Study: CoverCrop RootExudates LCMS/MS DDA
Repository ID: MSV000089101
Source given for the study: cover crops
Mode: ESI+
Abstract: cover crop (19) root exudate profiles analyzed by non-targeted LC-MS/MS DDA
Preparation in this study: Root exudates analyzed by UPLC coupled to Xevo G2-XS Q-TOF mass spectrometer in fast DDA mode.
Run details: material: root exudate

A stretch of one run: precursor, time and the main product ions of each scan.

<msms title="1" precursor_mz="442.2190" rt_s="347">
<MZ>112.1146 137.1394 153.0873 184.1893 196.1719 262.1301 287.1951 294.2146 299.1101 319.1867 323.2446 334.7016 360.1781 425.1292</MZ>
<relInt>520 575 985 602 534 575 684 889 999 534 780 561 629 602</relInt>
</msms>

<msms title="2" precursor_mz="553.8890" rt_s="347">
<MZ>114.0936 213.1967 228.1593 303.2614 340.2628 340.7558 341.2382 341.2545 351.7532 417.8461 424.8277 481.8761 482.3652 506.3614</MZ>
<relInt>999 194 410 192 258 265 204 215 196 207 215 191 202 186</relInt>
</msms>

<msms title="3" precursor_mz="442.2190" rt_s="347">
<MZ>114.0907 222.1006 251.1053 265.1039 268.2083 287.1985 296.2093 315.1927 355.2094 358.1059 393.1115 394.2621 406.1568 424.2381</MZ>
<relInt>599 823 541 658 599 999 505 541 811 494 752 494 682 870</relInt>
</msms>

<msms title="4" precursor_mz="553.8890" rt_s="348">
<MZ>114.0841 114.0947 184.1339 210.1564 228.1576 245.1877 268.7333 337.2260 341.2393 341.2552 393.2820 425.3457 468.6635 481.8718</MZ>
<relInt>251 999 253 670 486 275 224 238 300 231 242 251 295 324</relInt>
</msms>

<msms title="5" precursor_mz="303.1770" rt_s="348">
<MZ>121.0347 121.0421 139.0508 203.1226 221.1286 222.1323</MZ>
<relInt>24 71 205 13 999 82</relInt>
</msms>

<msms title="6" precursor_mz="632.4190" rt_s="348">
<MZ>355.1563 379.0334 492.1333 521.3724 526.2880 551.1490 553.4050 589.1718 623.4474</MZ>
<relInt>999 461 489 524 727 433 622 531 559</relInt>
</msms>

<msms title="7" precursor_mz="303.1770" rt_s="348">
<MZ>121.0410 139.0500 149.0247 177.1390 221.1288 222.1320</MZ>
<relInt>107 188 12 15 999 96</relInt>
</msms>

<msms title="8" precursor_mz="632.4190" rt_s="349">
<MZ>480.5070 601.3303</MZ>
<relInt>734 999</relInt>
</msms>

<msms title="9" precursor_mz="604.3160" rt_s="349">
<MZ>604.2678 604.3333 604.3940</MZ>
<relInt>7 999 9</relInt>
</msms>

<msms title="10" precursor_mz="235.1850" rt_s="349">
<MZ>55.0547 71.0611 71.0665 71.0749 81.0402 83.0907 107.0829 124.1176 126.1245 136.1129 137.1154 153.1396 193.0905 220.1149</MZ>
<relInt>25 70 35 19 19 67 20 18 18 999 29 287 17 23</relInt>
</msms>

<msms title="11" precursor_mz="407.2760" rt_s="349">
<MZ>114.0914 209.1673 211.1863 213.1957 220.1900 226.1958 227.1782 228.1617 268.2138 322.2514 326.2934 331.1967 389.2382 407.2699</MZ>
<relInt>999 157 109 129 158 108 127 108 242 169 181 114 136 199</relInt>
</msms>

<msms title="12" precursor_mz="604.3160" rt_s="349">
<MZ>604.3346 604.3956</MZ>
<relInt>999 15</relInt>
</msms>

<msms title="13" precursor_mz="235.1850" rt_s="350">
<MZ>55.0578 71.0593 81.0685 83.0910 126.1225 136.1126 137.1150 137.9259 148.0930 153.1394 154.1382 169.0735 221.1175 222.7799</MZ>
<relInt>50 160 36 29 24 999 96 22 23 432 41 28 37 29</relInt>
</msms>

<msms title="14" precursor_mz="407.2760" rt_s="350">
<MZ>79.0594 96.0828 114.0927 148.1275 155.1284 196.1700 209.1675 212.1813 213.1958 226.1916 228.1704 322.2438 326.2867 381.3086</MZ>
<relInt>74 181 999 89 96 103 86 71 113 88 137 73 82 143</relInt>
</msms>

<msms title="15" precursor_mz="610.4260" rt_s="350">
<MZ>341.2394 425.3350 437.8379 468.2166 481.8674 505.4113 537.9204 538.4177 545.4047 545.8889 567.4295 601.4469 601.9404 602.4454</MZ>
<relInt>642 526 370 346 403 337 840 999 375 474 341 882 892 498</relInt>
</msms>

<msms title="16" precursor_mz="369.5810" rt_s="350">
<MZ>100.1092 111.0401 112.1122 114.0924 148.1209 155.1295 196.1703 209.1616 210.1582 248.7246 311.0640 327.1082 353.1429 353.2914</MZ>
<relInt>152 186 144 999 248 129 125 144 267 140 181 183 144 133</relInt>
</msms>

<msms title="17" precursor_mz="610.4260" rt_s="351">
<MZ>114.0912 227.1756 266.2155 268.7118 333.7666 341.2503 397.2972 438.2926 537.9221 545.4132 546.9329 601.4451 601.9519 602.4408</MZ>
<relInt>999 511 446 396 420 529 831 555 496 535 524 573 467 849</relInt>
</msms>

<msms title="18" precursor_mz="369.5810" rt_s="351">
<MZ>96.0827 100.1141 114.0862 114.0942 126.0955 138.1290 177.0268 182.1608 189.0541 196.1687 210.1577 212.1838 223.1447 353.1958</MZ>
<relInt>156 186 402 999 238 237 125 131 133 224 246 129 116 153</relInt>
</msms>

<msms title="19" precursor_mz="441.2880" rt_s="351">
<MZ>96.0834 114.0913 133.0890 171.1205 196.1670 228.1577 245.1846 309.2553 323.2362 323.2542 368.7890 379.3136 380.0521 423.1369</MZ>
<relInt>71 999 50 48 156 226 54 73 47 59 49 61 59 62</relInt>
</msms>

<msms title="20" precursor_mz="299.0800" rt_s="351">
<MZ>91.0521 135.0524 135.0628 136.0631 142.0822 152.0397 155.1037 160.1206 194.0378 217.1281 217.1379 218.1418 258.1143 282.0930</MZ>
<relInt>163 492 279 148 198 208 182 197 152 600 999 167 215 163</relInt>
</msms>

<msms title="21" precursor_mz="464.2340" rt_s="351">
<MZ>84.0831 98.1002 114.0893 183.0792 241.2007 280.1919 282.2424 290.2013 305.1408 311.1626 333.2658 351.2521 389.1417 403.2606</MZ>
<relInt>539 405 468 801 325 357 412 349 309 357 341 999 325 405</relInt>
</msms>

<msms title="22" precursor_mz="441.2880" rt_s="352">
<MZ>89.0661 100.1160 114.0918 182.1574 196.1760 207.0685 209.1701 210.1460 211.1508 227.1811 228.1630 296.2406 304.7621 309.2582</MZ>
<relInt>64 77 999 99 73 75 93 72 68 76 201 67 78 100</relInt>
</msms>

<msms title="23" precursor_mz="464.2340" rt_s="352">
<MZ>114.0934 126.1301 166.0540 210.1490 220.1957 243.0873 282.2450 303.7542 333.2692 354.9001 405.6907 430.1310 434.6797 447.1096</MZ>
<relInt>999 309 361 394 322 585 407 309 328 795 322 309 480 374</relInt>
</msms>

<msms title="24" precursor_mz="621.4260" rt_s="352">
<MZ>97.0685 114.0896 133.0838 228.1704 341.2458 435.8170 436.3170 492.3584 492.8588 548.9005 549.3988 549.9081 556.9009 612.9395</MZ>
<relInt>160 155 200 156 175 286 272 223 438 368 999 261 422 420</relInt>
</msms>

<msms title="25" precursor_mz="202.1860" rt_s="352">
<MZ>116.0510 117.0554 121.0103 129.0523 131.0600 132.0443 141.0464 148.0202 148.0262 157.0992 158.0441 168.1038 175.0311 176.0169</MZ>
<relInt>999 196 101 95 159 120 503 118 285 144 141 120 99 340</relInt>
</msms>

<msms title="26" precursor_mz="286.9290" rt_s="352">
<MZ>98.9838 98.9911 124.9958 131.0744 154.0104 160.9732 187.0982 188.0902 196.1157 205.0972 205.1400 229.1821 270.2276 272.1499</MZ>
<relInt>999 595 134 128 140 173 161 219 164 149 143 149 197 291</relInt>
</msms>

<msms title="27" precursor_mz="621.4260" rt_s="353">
<MZ>133.0816 177.1245 221.1410 341.2534 435.8183 436.3191 492.8625 493.3632 549.3933 549.9012 549.9230 556.8839 612.4467 612.9378</MZ>
<relInt>425 528 379 442 404 653 581 379 847 999 528 457 584 944</relInt>
</msms>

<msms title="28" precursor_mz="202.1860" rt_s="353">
<MZ>89.0420 116.0511 116.0610 117.0586 132.0516 141.0445 145.0504 148.0232 159.0665 169.0383 174.0241 175.0303 176.0126 185.0201</MZ>
<relInt>169 999 147 478 177 552 204 694 102 143 134 153 252 131</relInt>
</msms>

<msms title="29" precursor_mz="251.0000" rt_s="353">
<MZ>90.9671 116.0496 117.0573 141.0460 145.0525 146.0567 150.0397 160.0217 160.0629 161.0259 169.0414 178.0323 179.0366 203.0272</MZ>
<relInt>999 61 123 55 232 25 40 430 49 30 29 396 28 266</relInt>
</msms>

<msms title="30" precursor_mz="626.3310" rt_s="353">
<MZ>625.9222 626.3464 626.4260</MZ>
<relInt>17 999 15</relInt>
</msms>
